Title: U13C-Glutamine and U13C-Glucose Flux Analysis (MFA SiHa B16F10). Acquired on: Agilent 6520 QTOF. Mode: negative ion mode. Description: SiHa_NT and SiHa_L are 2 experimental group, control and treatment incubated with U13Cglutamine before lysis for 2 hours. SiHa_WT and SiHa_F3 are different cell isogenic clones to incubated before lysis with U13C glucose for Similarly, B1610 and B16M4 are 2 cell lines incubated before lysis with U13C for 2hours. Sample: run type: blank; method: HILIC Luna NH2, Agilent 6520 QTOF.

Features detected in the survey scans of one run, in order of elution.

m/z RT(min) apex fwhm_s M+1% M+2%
191.025 20.45 1.4e3 12 - -
728.794 20.45 1.0e3 77 - -
271.101 20.47 2.0e3 58 - -
658.794 20.47 1.7e3 62 - -
320.889 20.47 1.6e3 106 - -
433.289 20.47 1.4e3 8 - -
157.125 20.47 1.0e3 49 - -
438.885 20.48 1.8e3 13 - -
559.813 20.48 1.4e3 49 - -
463.282 20.48 1.0e3 9 - -
680.802 20.48 1.0e3 14 - -
371.871 20.50 2.0e3 115 - -
640.794 20.50 1.5e3 13 - -
361.192 20.50 1.4e3 49 - -
612.790 20.50 1.0e3 100 - -
288.956 20.50 1.0e3 8 - -
537.810 20.50 9.8e2 71 - -
377.193 20.50 9.6e2 28 - -
476.306 20.50 9.4e2 52 - -
235.927 20.50 9.4e2 14 - -
270.942 20.52 1.1e3 14 - -
362.902 20.53 2.1e3 11 - -
664.791 20.53 1.3e3 19 - -
554.822 20.53 1.0e3 58 - -
334.150 20.55 1.3e3 31 - -
561.848 20.57 1.9e3 49 - -
777.779 20.57 9.8e2 104 - -
648.821 20.58 1.9e3 97 - -
317.897 20.58 1.8e3 30 - -
390.967 20.58 1.4e3 85 - -
806.987 20.58 1.3e3 191 - -
272.942 20.58 9.7e2 14 - -
702.803 20.60 1.7e3 37 - -
211.080 20.60 1.3e3 76 - -
254.912 20.62 1.3e3 19 - -
666.826 20.62 1.1e3 20 - -
360.939 20.63 1.6e3 15 - -
553.822 20.63 1.2e3 28 - -
516.846 20.65 1.5e3 16 - -
263.109 20.65 1.1e3 5 - -
421.866 20.65 1.1e3 20 - -
459.832 20.65 1.0e3 72 - -
255.235 20.65 1.0e3 24 - -
418.249 20.65 9.9e2 4 - -
254.909 20.67 1.5e3 26 - -
519.324 20.67 1.2e3 11 - -
503.842 20.67 1.1e3 26 - -
314.892 20.67 1.0e3 17 - -
465.286 20.67 9.5e2 42 - -
839.748 20.67 9.4e2 176 65 -
334.147 20.68 1.4e3 42 - -
400.867 20.68 1.4e3 22 - -
489.298 20.68 1.3e3 16 - -
705.987 20.68 1.1e3 8 - -
295.892 20.70 1.2e3 45 - -
270.943 20.70 1.2e3 14 - -
289.061 20.70 1.2e3 26 - -
235.924 20.70 1.0e3 7 - -
377.193 20.70 9.5e2 18 - -
116.963 20.72 1.8e3 12 - -
640.787 20.73 1.5e3 70 - -
357.999 20.73 1.4e3 39 - -
406.248 20.73 9.8e2 43 - -
522.932 20.73 9.6e2 16 - -
288.949 20.73 9.5e2 24 - -
494.941 20.73 9.4e2 46 - -
433.290 20.75 1.3e3 8 - -
426.023 20.75 1.1e3 27 - -
665.807 20.75 1.0e3 5 - -
734.774 20.77 1.2e3 58 - -
196.997 20.78 2.0e3 137 - -
516.849 20.78 1.6e3 28 - -
361.905 20.78 1.4e3 32 - -
447.276 20.78 1.3e3 85 - -
542.862 20.78 1.3e3 57 - -
489.305 20.78 9.8e2 9 - -
191.023 20.80 1.2e3 115 - -
625.820 20.80 1.2e3 68 - -
300.968 20.80 1.0e3 34 - -
743.765 20.80 1.0e3 32 - -
698.787 20.80 1.0e3 25 - -
330.907 20.80 9.6e2 23 - -
256.963 20.80 9.6e2 59 - -
289.061 20.80 9.3e2 17 - -
463.271 20.82 1.4e3 28 - -
418.247 20.82 1.1e3 23 - -
404.232 20.82 1.1e3 14 - -
421.870 20.82 9.1e2 14 - -
354.957 20.83 1.4e3 41 - -
838.747 20.83 1.3e3 62 - -
277.123 20.83 1.1e3 66 - -
448.271 20.83 1.1e3 29 - -
741.761 20.83 1.0e3 55 - -
418.254 20.83 9.5e2 12 - -
294.992 20.85 1.3e3 49 - -
957.969 20.85 1.3e3 76 - -
150.935 20.85 9.8e2 14 - -
313.990 20.85 9.8e2 62 - -
649.822 20.85 9.2e2 62 - -
340.898 20.87 1.6e3 64 - -
